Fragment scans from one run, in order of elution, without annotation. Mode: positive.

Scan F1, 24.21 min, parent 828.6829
>25%: 184.044; 798.542 | 5-25%: 799.478; 768.783 | <5%: 810.831; 769.804; 811.622; 632.794

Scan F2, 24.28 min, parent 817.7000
>25%: 184.133; 799.789; 185.085 | 5-25%: 186.078

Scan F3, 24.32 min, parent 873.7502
>25%: 184.073 | 5-25%: 635.386; 556.338; 185.077; 599.441; 855.619; 770.605; 814.602; 839.984; 335.736; 299.794; 125.001; 473.866; 393.005; 778.575; 850.021; 446.453; 330.087; 431.070

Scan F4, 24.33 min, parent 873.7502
>25%: 873.746; 855.810 | 5-25%: 856.636; 635.439; 854.930; 814.618; 837.680; 838.695; 815.756; 813.758; 864.611; 690.655; 599.549; 689.968; 854.027 | <5%: 615.386; 600.524; 844.656; 590.545; 632.709; 839.812; 634.581; 557.517; 743.423; 799.730; 828.909; 820.558; 184.129

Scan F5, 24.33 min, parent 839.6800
>25%: 656.622; 655.618; 780.613 | 5-25%: 779.610; 146.982; 654.614 | <5%: 839.690; 616.628; 634.639

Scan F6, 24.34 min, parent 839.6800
>25%: 779.835; 780.580 | 5-25%: 779.206 | <5%: 655.727; 656.738

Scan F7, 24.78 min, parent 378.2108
>25%: 360.306; 361.306; 318.105 | 5-25%: 99.123; 115.074; 111.069; 343.180; 319.213; 320.256; 113.001; 248.210; 290.285; 101.081; 157.127; 342.107; 141.167; 315.374; 316.323; 191.149; 134.862; 231.122; 278.180 | <5%: 279.340; 336.155; 334.119; 192.234; 302.149; 250.129

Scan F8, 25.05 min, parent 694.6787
>25%: 676.661; 311.329; 309.280; 677.557 | 5-25%: 636.601; 634.955; 659.516; 658.603; 618.636; 634.069 | <5%: 637.381; 635.756; 423.229; 385.453; 565.404; 564.437; 663.391; 685.761; 605.963; 650.443; 620.526; 563.490; 609.329; 312.333; 648.509; 581.253; 409.357; 523.449

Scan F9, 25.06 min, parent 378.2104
>25%: 97.064; 99.044; 360.281; 360.177; 141.091; 318.211; 95.086; 115.075; 360.112; 123.080; 156.822; 163.128; 100.995; 354.981; 137.131

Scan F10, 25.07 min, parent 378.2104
>25%: 360.270; 361.269; 318.249; 319.257 | 5-25%: 343.301; 113.103; 248.250; 115.072; 157.165; 123.150; 334.338; 342.244; 320.257; 141.178; 109.098; 101.125; 290.069; 195.136; 332.352; 336.291; 317.140; 303.333 | <5%: 139.119; 191.243; 125.113; 316.388; 321.662; 181.042

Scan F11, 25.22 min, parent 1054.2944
>25%: 355.069; 221.084; 281.050; 149.045; 299.061; 341.017; 225.042; 359.028; 184.073; 285.009; 415.036; 239.095 | 5-25%: 266.999; 400.983; 344.975; 207.031; 326.966; 429.087; 147.065; 474.997; 209.011; 167.055; 390.779; 539.836; 993.922; 945.712; 454.182; 724.875

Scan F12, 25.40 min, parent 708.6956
>25%: 650.662; 690.674; 663.552; 632.737; 691.516 | 5-25%: 648.322; 652.605; 672.675; 411.256; 662.559; 673.650; 649.338; 621.460; 409.379; 651.596; 664.283; 311.376; 309.307; 665.316 | <5%: 437.321; 625.325; 578.418; 463.561; 435.251; 551.603; 619.984; 523.484; 535.470

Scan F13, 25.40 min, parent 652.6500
>25%: 634.648; 297.278; 311.294 | 5-25%: 298.310; 280.300; 354.373; 284.294; 286.274; 133.086; 283.262; 616.640 | <5%: 309.278; 368.390; 282.279; 316.325; 265.272; 282.317; 109.101; 266.283; 300.289; 390.789

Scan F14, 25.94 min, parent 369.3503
>25%: 369.346; 243.202 | 5-25%: 161.145; 257.217; 287.242; 233.213; 259.258; 203.164; 189.175; 135.114; 147.107; 175.145; 273.250; 351.135; 215.135; 219.216; 229.215; 247.220; 313.314; 217.224; 205.225; 201.165; 285.297; 163.164; 309.180; 245.200 | <5%: 327.170; 109.122

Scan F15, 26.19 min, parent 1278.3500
>25%: 355.061; 429.119; 503.137; 430.145; 356.150; 281.032; 431.145; 341.013; 1261.348; 504.154; 357.084 | 5-25%: 505.198; 1260.029; 282.086; 325.063; 342.008; 326.952; 267.054; 283.049; 577.305; 298.956; 343.137; 359.075; 1245.219; 578.370; 416.064 | <5%: 579.187; 415.219

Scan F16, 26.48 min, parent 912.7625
>25%: 895.790; 601.603; 603.598 | 5-25%: 877.848; 613.558 | <5%: 599.585; 615.602; 894.224; 575.548; 851.843

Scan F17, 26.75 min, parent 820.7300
>25%: 803.790; 523.546; 522.578; 521.588; 575.595; 603.635; 548.577; 549.536; 547.580; 574.602 | 5-25%: 602.650; 520.540; 546.565; 577.618; 785.831; 576.628; 519.503; 573.590; 545.549 | <5%: 601.582

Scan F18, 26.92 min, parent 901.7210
>25%: 621.518 | 5-25%: 623.520; 619.568; 622.489; 883.815; 599.537 | <5%: 884.798; 644.532

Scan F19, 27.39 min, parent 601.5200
>25%: 601.523 | 5-25%: 319.307; 263.253; 265.270 | <5%: 527.494; 339.311; 320.289; 545.564; 337.309; 245.252; 321.283; 544.560; 149.134; 163.146; 264.233; 135.151; 526.507; 509.531; 247.279; 175.203; 301.314; 177.208; 583.615; 582.484; 161.179; 338.314; 317.279; 147.153

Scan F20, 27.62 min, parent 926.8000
>25%: 908.982; 909.895; 652.658; 626.667; 604.651 | 5-25%: 578.653; 603.656; 627.661; 653.637; 577.661; 605.623; 625.678; 651.688; 602.653; 576.622; 579.616; 628.653 | <5%: 890.917; 575.649; 892.001; 313.312; 601.657; 629.641; 314.341; 339.365

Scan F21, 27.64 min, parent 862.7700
>25%: 845.847; 565.558; 564.595; 563.557; 603.576; 589.565; 588.560; 602.583; 562.547 | 5-25%: 576.551; 577.577; 827.891; 575.529; 605.596; 845.191; 591.606; 561.582; 604.563; 587.562; 601.549; 574.579; 578.573; 590.583; 579.606 | <5%: 566.607; 567.612

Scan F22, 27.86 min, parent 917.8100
>25%: 917.812 | <5%: 900.333; 857.671; 578.547; 899.439; 661.647; 613.636; 647.548; 691.697; 635.608; 485.370; 873.664; 648.583; 787.313; 637.574; 633.678; 587.499; 601.865; 551.794; 731.523; 679.632; 858.996; 353.259; 834.759; 767.595; 653.777; 577.483; 497.232

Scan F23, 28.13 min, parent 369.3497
>25%: 243.221; 161.158; 233.216; 287.256; 135.084; 203.166; 257.220; 259.217; 273.233; 147.130; 189.159; 215.168; 175.163; 149.117; 229.199; 219.176 | 5-25%: 247.306; 217.212; 205.159; 163.137; 285.269; 179.186; 313.362; 201.180; 245.261; 95.062; 299.267; 193.216

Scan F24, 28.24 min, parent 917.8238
>25%: 899.312; 900.864; 917.817; 900.016; 617.643; 618.659; 634.782 | 5-25%: 619.622; 605.455; 602.486; 643.562; 601.594; 604.557; 661.512; 635.741; 651.908; 549.550; 589.781; 633.659; 485.217; 882.997; 636.816; 620.743; 644.674; 616.586; 551.578; 590.913; 603.708

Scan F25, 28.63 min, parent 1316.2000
>25%: 1299.322; 1298.168; 1216.470; 905.221 | 5-25%: 1284.433; 955.931; 723.626; 1268.058; 430.796; 963.632; 1273.072; 1220.707; 1005.584; 667.643; 1218.657; 1239.370; 1155.966; 1255.972; 1282.688; 1042.141; 1271.856; 885.631; 1280.974; 1184.216; 874.874; 1279.197; 813.307; 893.638

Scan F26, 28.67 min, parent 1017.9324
>25%: 369.375; 649.640; 647.666 | 5-25%: 493.504; 565.500 | <5%: 729.708; 737.828; 243.181; 287.275; 661.670; 259.274

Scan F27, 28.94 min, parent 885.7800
>25%: 628.617; 600.640; 602.600; 627.658; 599.624; 601.630 | 5-25%: 606.636; 578.588; 580.806; 629.606 | <5%: 579.709

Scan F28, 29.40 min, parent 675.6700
>25%: 306.227; 305.240; 307.248 | <5%: 370.380; 371.380; 369.418

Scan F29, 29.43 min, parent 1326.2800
>25%: 1308.592; 674.684; 1270.049; 1296.324; 675.643; 1282.280; 1226.508; 1087.209; 1058.181; 1300.112; 1265.900; 1247.792; 1060.925; 1268.812; 1067.975; 790.864; 1059.567 | 5-25%: 1167.578; 1254.325; 1238.371; 1295.268; 1290.363; 697.620; 725.840; 1286.312; 1279.402; 1210.329; 991.911

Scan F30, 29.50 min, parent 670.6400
>25%: 652.567; 303.319; 653.546; 370.391; 283.310; 611.383; 371.341 | 5-25%: 635.433; 369.270; 612.507; 311.378; 285.269; 523.600; 610.483; 312.366; 583.552; 613.447; 425.375; 555.412; 397.274; 439.324; 284.272; 407.312; 313.253; 541.312; 453.391; 366.186; 571.192

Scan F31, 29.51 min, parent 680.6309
>25%: 312.336 | <5%: 369.381; 662.722

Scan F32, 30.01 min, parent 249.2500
>25%: 132.131; 118.085 | 5-25%: 231.146 | <5%: 207.035; 189.104

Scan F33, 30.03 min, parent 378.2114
>25%: 360.258; 360.186; 115.075; 97.064; 123.080; 99.044; 334.180; 244.828; 278.214; 319.123; 241.021; 218.077; 207.753; 90.125; 169.923; 135.156

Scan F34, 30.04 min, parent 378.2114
>25%: 360.197; 361.106; 318.070; 319.161 | 5-25%: 343.185; 99.130; 248.151; 97.084; 113.013; 290.223; 157.027; 111.138; 320.194; 342.356; 115.116; 101.109; 141.108; 334.134; 123.100; 335.993; 293.014; 315.178; 321.082; 236.170; 192.194; 165.012; 332.284; 279.230

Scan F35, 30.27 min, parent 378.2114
>25%: 360.274; 318.093; 361.241; 319.194 | 5-25%: 248.200; 359.273; 97.067; 334.202; 99.107; 115.132; 343.193; 157.119; 111.081; 195.242; 123.080; 293.000; 141.136; 320.217; 290.259; 113.097; 316.264; 336.285; 337.179; 142.078; 332.387; 321.144; 231.156; 101.115

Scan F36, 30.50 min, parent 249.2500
>25%: 132.119; 118.115 | 5-25%: 231.129

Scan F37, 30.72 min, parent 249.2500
>25%: 132.090; 118.110 | 5-25%: 231.171 | <5%: 189.145

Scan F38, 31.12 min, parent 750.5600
>25%: 732.745; 733.665; 692.582; 689.978; 690.641; 665.393; 731.884; 706.492 | 5-25%: 715.289; 620.455; 691.728; 493.516; 714.217; 676.491; 626.724; 664.665; 708.551; 503.433; 576.457; 704.694; 636.473; 672.540; 562.494; 669.130; 660.403; 479.448; 663.643; 648.292

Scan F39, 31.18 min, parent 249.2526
>25%: 132.131; 118.148 | 5-25%: 231.141 | <5%: 207.113; 203.223; 189.170

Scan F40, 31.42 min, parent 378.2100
>25%: 360.312; 361.287; 319.286; 318.177 | 5-25%: 99.030; 141.088; 111.103; 115.142; 248.214; 293.247; 157.154; 195.175; 320.352; 343.114; 334.261; 304.244; 137.183; 123.154; 97.130; 317.273; 342.250; 316.302; 290.291; 321.342; 266.196; 222.199; 301.187; 333.262

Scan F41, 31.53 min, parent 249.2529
>25%: 132.147; 118.129 | 5-25%: 231.156 | <5%: 207.181

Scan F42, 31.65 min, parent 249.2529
>25%: 132.126; 118.132 | 5-25%: 231.182 | <5%: 189.197

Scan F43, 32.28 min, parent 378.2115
>25%: 360.267; 317.142; 99.043; 101.060; 148.196; 174.015; 368.453; 336.322

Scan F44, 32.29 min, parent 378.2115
>25%: 360.266; 361.282; 318.056 | 5-25%: 319.221; 115.062; 290.253; 248.215; 99.107; 113.082; 343.340; 342.180; 315.161; 320.186; 157.168; 101.128; 141.101; 193.197; 334.347; 137.092; 332.332; 142.076; 316.221; 252.038; 293.276; 152.924 | <5%: 196.085; 251.129; 257.252

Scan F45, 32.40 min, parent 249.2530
>25%: 132.125; 118.121 | 5-25%: 231.166 | <5%: 191.098; 189.201

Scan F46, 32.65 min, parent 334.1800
>25%: 316.168; 317.136; 215.100; 274.153; 171.062; 275.910 | 5-25%: 289.898; 113.123; 101.091; 271.078; 109.068; 299.247; 149.160; 169.205; 187.088; 293.102; 298.285; 257.312; 288.246; 99.136; 212.755; 306.217; 167.069; 141.139; 249.162; 278.180; 125.025; 247.280

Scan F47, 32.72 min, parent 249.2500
>25%: 132.086; 118.111 | 5-25%: 231.151 | <5%: 189.133

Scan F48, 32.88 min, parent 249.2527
>25%: 132.101; 118.122 | 5-25%: 231.124

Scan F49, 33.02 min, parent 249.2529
>25%: 132.110; 118.160 | 5-25%: 231.148 | <5%: 189.087

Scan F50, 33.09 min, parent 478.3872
>25%: 461.263; 460.366; 418.245; 419.234 | 5-25%: 443.277; 421.250; 393.068; 420.225; 433.268; 459.448; 469.566; 417.395; 442.395; 435.331; 415.037; 379.256; 437.211; 365.227; 390.256; 403.239; 405.204; 361.297; 341.275; 391.194; 331.342; 434.376; 251.156; 348.230

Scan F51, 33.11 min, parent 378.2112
>25%: 360.259; 360.200; 99.043; 113.059; 359.249; 157.088; 290.258; 141.125; 236.146; 162.211; 370.373; 273.292; 203.027

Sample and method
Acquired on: LTQ Velos ETD
Study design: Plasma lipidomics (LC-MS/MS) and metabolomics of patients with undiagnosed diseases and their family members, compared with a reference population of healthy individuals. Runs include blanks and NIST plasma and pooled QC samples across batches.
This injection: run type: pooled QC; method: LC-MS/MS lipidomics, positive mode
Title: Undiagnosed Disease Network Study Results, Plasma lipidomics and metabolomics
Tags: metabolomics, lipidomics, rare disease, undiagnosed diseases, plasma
